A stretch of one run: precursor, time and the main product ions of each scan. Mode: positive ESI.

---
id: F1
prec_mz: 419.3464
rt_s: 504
mz: [253.0952, 263.1369, 279.0928, 293.1031, 303.1900, 305.1264, 306.1625, 317.1953, 319.1983, 321.1478, 322.1127, 323.1713, 331.1428, 345.1152, 349.1122, 359.1604, 400.1671, 401.1721, 402.2217, 404.2126]
I: [53, 34, 149, 58, 81, 299, 86, 59, 77, 999, 277, 32, 133, 53, 45, 54, 53, 398, 100, 43]

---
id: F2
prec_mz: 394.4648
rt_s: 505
mz: [155.0199, 187.0632, 209.9976, 215.0876, 225.0766, 249.1465, 250.0776, 265.1608, 267.1470, 268.1739, 269.1765, 280.1187, 281.1987, 285.0627, 295.2358, 302.2476, 305.1779, 306.1930, 309.1375, 323.1349, 333.1919, 337.1946, 349.2221, 350.1517, 365.2787, 375.2263, 376.2437, 377.2657]
I: [51, 48, 66, 81, 80, 44, 46, 49, 86, 83, 49, 63, 61, 46, 48, 43, 75, 58, 53, 219, 79, 108, 81, 48, 56, 409, 999, 142]

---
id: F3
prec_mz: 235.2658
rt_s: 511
mz: [105.1364, 117.1218, 119.0652, 131.1043, 133.1553, 135.0937, 139.0253, 144.1299, 147.1124, 149.0843, 151.0927, 157.1360, 159.1241, 161.1238, 165.0466, 167.0381, 175.1172, 176.1488, 179.1190, 185.0903, 189.1099, 191.1235, 193.0966, 201.9764, 203.0771, 207.0941, 217.0300, 217.9113]
I: [100, 68, 89, 313, 73, 66, 66, 68, 334, 67, 197, 334, 999, 178, 119, 96, 791, 432, 108, 551, 614, 609, 191, 58, 450, 291, 126, 66]

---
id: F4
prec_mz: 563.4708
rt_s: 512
mz: [203.0498, 231.0138, 247.1089, 249.0509, 255.0298, 273.0744, 275.0420, 301.0825, 353.1246, 354.0604, 371.1519, 372.1061, 383.0926, 395.1422, 405.1023, 423.1297, 424.0605, 465.1369, 475.1022, 476.1074, 493.0751, 494.0882, 495.0929, 527.1437, 528.1099, 545.1268, 546.0870, 547.1130]
I: [100, 46, 60, 169, 55, 285, 154, 42, 208, 55, 999, 209, 32, 37, 44, 337, 71, 144, 516, 98, 832, 184, 61, 62, 32, 839, 234, 65]

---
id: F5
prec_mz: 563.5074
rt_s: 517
mz: [203.1230, 231.1529, 247.1000, 249.0716, 255.0474, 273.0903, 274.1014, 275.0740, 303.1053, 353.0876, 354.1451, 371.1463, 372.1381, 423.1317, 475.1094, 476.0824, 493.0914, 494.1365, 495.1554, 527.2070, 545.1606, 546.1418, 547.0852]
I: [76, 42, 53, 103, 42, 135, 34, 97, 47, 120, 58, 999, 229, 162, 319, 85, 332, 105, 34, 46, 686, 226, 31]

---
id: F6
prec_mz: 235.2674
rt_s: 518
mz: [105.0841, 117.0601, 119.0607, 130.1466, 131.0965, 139.0120, 141.0504, 144.0580, 147.0682, 149.0888, 151.0142, 157.0692, 159.1230, 160.9962, 165.0505, 167.0250, 175.1004, 176.0929, 179.0785, 185.0798, 189.0764, 191.1554, 193.0978, 201.8489, 202.1316, 203.0634, 207.1202, 217.0482]
I: [54, 102, 160, 60, 260, 210, 61, 134, 464, 61, 180, 411, 819, 293, 174, 65, 657, 223, 310, 686, 866, 614, 290, 52, 61, 999, 367, 208]

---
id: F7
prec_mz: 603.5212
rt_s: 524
mz: [313.0378, 393.1270, 435.1656, 436.2031, 437.1669, 481.0718, 541.1657, 542.1702, 543.1463, 559.1651, 560.1633, 561.1570, 582.2643, 585.1058, 586.1087, 587.1496]
I: [42, 129, 368, 61, 113, 35, 266, 85, 114, 251, 77, 140, 33, 999, 278, 449]

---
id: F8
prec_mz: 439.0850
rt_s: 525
mz: [187.0221, 191.0999, 253.1371, 259.1358, 283.0975, 297.1093, 303.0999, 305.1180, 307.0505, 315.1145, 319.1867, 323.1168, 325.1230, 333.1443, 339.1477, 351.2302, 369.0609, 370.1615, 379.1564, 393.2242, 394.2852, 401.2293, 403.2075, 409.2292, 419.1784, 420.2606, 421.2547, 422.2518]
I: [97, 86, 136, 96, 72, 85, 299, 76, 66, 93, 107, 149, 136, 78, 95, 121, 67, 70, 86, 159, 78, 80, 204, 70, 264, 154, 999, 134]

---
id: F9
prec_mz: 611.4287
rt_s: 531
mz: [261.1248, 273.0627, 289.0787, 291.0653, 302.9962, 349.0214, 349.9645, 350.9256, 373.0285, 393.0684, 411.1981, 412.2114, 413.1409, 425.0936, 429.1548, 443.0245, 453.0186, 454.1289, 471.0436, 472.0020, 473.0623, 489.0362, 513.0209, 514.0961, 575.0492, 593.0907, 594.0991, 595.0777]
I: [36, 48, 52, 164, 63, 142, 48, 37, 41, 40, 154, 37, 58, 79, 49, 49, 200, 40, 999, 245, 58, 165, 543, 114, 48, 545, 208, 51]

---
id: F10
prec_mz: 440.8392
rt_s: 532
mz: [189.0670, 199.1114, 243.0967, 245.1552, 265.1775, 270.1581, 277.0897, 279.1666, 281.1431, 283.1518, 285.1359, 299.1755, 307.1970, 309.1335, 325.1737, 335.1783, 347.2346, 377.2281, 387.2274, 393.2549, 395.2752, 403.2204, 405.2276, 406.2322, 421.2062, 422.2737, 423.2510, 424.2693]
I: [61, 110, 58, 61, 300, 59, 76, 61, 102, 158, 62, 76, 84, 65, 60, 93, 84, 60, 59, 103, 196, 102, 310, 70, 400, 113, 999, 255]

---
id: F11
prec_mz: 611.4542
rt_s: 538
mz: [291.1084, 303.0085, 313.0682, 321.1260, 322.0860, 330.9712, 345.0597, 349.0285, 373.0997, 383.1705, 411.1580, 425.0623, 453.1227, 471.0447, 471.9934, 473.0636, 488.9975, 513.0889, 514.0557, 515.0892, 565.1097, 575.0535, 577.0649, 592.0818, 592.2742, 593.0491, 594.0400, 595.0868]
I: [179, 290, 76, 339, 108, 97, 90, 406, 91, 167, 110, 160, 212, 950, 192, 115, 298, 519, 102, 86, 105, 119, 197, 153, 132, 999, 474, 516]

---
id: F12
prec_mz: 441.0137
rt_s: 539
mz: [169.0755, 173.1089, 199.0954, 229.1246, 230.1123, 253.1461, 255.1434, 257.1396, 265.0920, 281.0974, 283.2151, 285.1506, 291.1476, 299.1784, 309.1962, 313.1286, 335.1735, 347.2206, 365.1780, 393.2170, 395.2834, 403.2348, 405.2456, 406.1952, 421.2065, 422.2365, 423.2572, 424.2244]
I: [54, 53, 58, 294, 52, 68, 86, 102, 163, 58, 94, 72, 70, 70, 90, 46, 78, 52, 49, 110, 47, 156, 360, 71, 999, 255, 729, 188]

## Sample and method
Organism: Fungi
Acquired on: amaZon X
Preparation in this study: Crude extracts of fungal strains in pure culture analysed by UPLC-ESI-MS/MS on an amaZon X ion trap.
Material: crude extract of pure fungal culture
Setting: root endosphere isolate
Method: UPLC-ESI-MS/MS, amaZon X
Study: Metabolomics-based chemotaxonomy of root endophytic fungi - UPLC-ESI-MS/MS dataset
